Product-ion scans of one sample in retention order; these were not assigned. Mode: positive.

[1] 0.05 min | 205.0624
w, <10%	111.021 159.057 149.036 133.041 105.010 167.056 121.042
s, 30-70%	55.019 187.052
vs, >70%	205.062

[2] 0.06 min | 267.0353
w, <10%	247.012 251.005 211.027 219.869 225.043 240.947 248.989 75.027 192.982 114.074 59.032
m, 10-30%	252.983 267.034 265.020 227.023
s, 30-70%	229.001
vs, >70%	73.047 91.058

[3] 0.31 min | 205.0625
w, <10%	111.021 159.057 149.036 133.041 121.041
s, 30-70%	55.019 187.052
vs, >70%	205.062

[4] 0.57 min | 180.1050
w, <10%	78.985 152.071 156.974
m, 10-30%	96.996 60.081 174.985
vs, >70%	180.105

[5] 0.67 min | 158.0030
w, <10%	72.081 148.018 113.060 63.003
m, 10-30%	78.998
s, 30-70%	106.992 97.008
vs, >70%	125.003

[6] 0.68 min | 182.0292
w, <10%	156.998 80.946 175.008 154.982 131.953 98.956 144.961
m, 10-30%	130.982 116.966 144.998
vs, >70%	159.013

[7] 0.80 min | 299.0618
w, <10%	73.047 254.984 282.996 285.032
m, 10-30%	283.028 219.857
vs, >70%	299.063

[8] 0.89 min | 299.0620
w, <10%	266.998 285.026 73.047 179.947 134.974 87.877
m, 10-30%	283.030 219.861
vs, >70%	299.062

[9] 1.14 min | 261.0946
w, <10%	194.941 230.045 228.075
m, 10-30%	172.042 212.950
vs, >70%	261.094

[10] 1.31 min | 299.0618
w, <10%	266.999 219.879 285.027 144.038 103.040 289.806 241.922
m, 10-30%	283.030 219.856
vs, >70%	299.061

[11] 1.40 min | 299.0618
w, <10%	103.039 223.063 73.047 212.069 134.875 121.900
m, 10-30%	283.030
vs, >70%	299.062

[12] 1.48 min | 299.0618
w, <10%	281.051 222.773 266.999 103.106 222.751 241.996 285.025 255.735 83.050 74.076 250.054 91.059
m, 10-30%	283.030
vs, >70%	299.062

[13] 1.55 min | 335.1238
w, <10%	303.915 317.113 179.065 185.072 310.679 135.048
m, 10-30%	218.995
vs, >70%	335.124

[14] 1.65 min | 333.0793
w, <10%	74.097 291.003 173.096 135.968 136.942
m, 10-30%	275.073
vs, >70%	333.078

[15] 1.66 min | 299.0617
w, <10%	222.077 281.050 74.097 151.038 164.865 66.980 52.899 84.001
m, 10-30%	283.030
vs, >70%	299.061

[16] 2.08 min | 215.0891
w, <10%	151.076 83.086 169.102 116.054 159.081
m, 10-30%	74.097
vs, >70%	215.089

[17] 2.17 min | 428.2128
w, <10%	312.047 124.033 285.078 149.913 149.928
m, 10-30%	223.091 57.071
vs, >70%	74.097

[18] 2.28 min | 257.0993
w, <10%	211.111 229.087 55.019 97.066 151.075 121.065 106.058 126.088
vs, >70%	257.099

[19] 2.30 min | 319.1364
w, <10%	227.069 227.106 95.050 229.086 259.095 161.097 50.922 118.868 155.084
m, 10-30%	261.131 301.117
vs, >70%	319.133

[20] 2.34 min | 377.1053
w, <10%	219.014 298.200 303.324 185.055 325.720 330.136 272.971 175.106 225.128 189.194
m, 10-30%	319.099 218.990
vs, >70%	377.103

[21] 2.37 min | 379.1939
w, <10%	192.115 243.103 361.095 74.097 199.111 125.023
m, 10-30%	218.996 361.143
vs, >70%	379.192

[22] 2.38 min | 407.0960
m, 10-30%	220.230 287.145 74.097 335.199 355.108 79.095 122.854
vs, >70%	349.147 407.094

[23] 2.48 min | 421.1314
w, <10%	229.067 305.119 187.058 139.007 165.055
m, 10-30%	341.118
s, 30-70%	363.125
vs, >70%	421.130

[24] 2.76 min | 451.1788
w, <10%	335.169 331.171 74.097 303.319 275.312 137.862 85.866 371.405 144.888
s, 30-70%	393.173
vs, >70%	451.179

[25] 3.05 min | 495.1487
w, <10%	379.193 74.097 142.938 55.015 425.363 188.798 66.996 55.022 147.897
s, 30-70%	437.200 375.199
vs, >70%	495.146

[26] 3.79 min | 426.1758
w, <10%	57.071 303.312 303.348 233.951 213.091 133.896 87.975 97.918 116.032
vs, >70%	74.097

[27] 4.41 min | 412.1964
w, <10%	359.153 303.125 215.107 380.769 216.766 233.115 199.111 140.052
m, 10-30%	57.071 83.050
vs, >70%	74.097

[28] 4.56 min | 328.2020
w, <10%	57.071 192.081 194.076 220.076 282.118
s, 30-70%	74.097
vs, >70%	237.102 194.096

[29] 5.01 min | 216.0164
w, <10%	54.003 54.005
m, 10-30%	165.012
s, 30-70%	166.020
vs, >70%	216.016

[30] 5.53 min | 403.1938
w, <10%	273.168 345.184 74.097 385.164 241.115 339.157
m, 10-30%	331.208
vs, >70%	331.168

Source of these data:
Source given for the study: environmental samples
Instrument: Q Exactive HF
Preparation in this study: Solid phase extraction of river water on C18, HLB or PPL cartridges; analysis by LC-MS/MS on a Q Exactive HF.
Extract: PPL solid phase extraction
Material: river water dissolved organic matter
Study: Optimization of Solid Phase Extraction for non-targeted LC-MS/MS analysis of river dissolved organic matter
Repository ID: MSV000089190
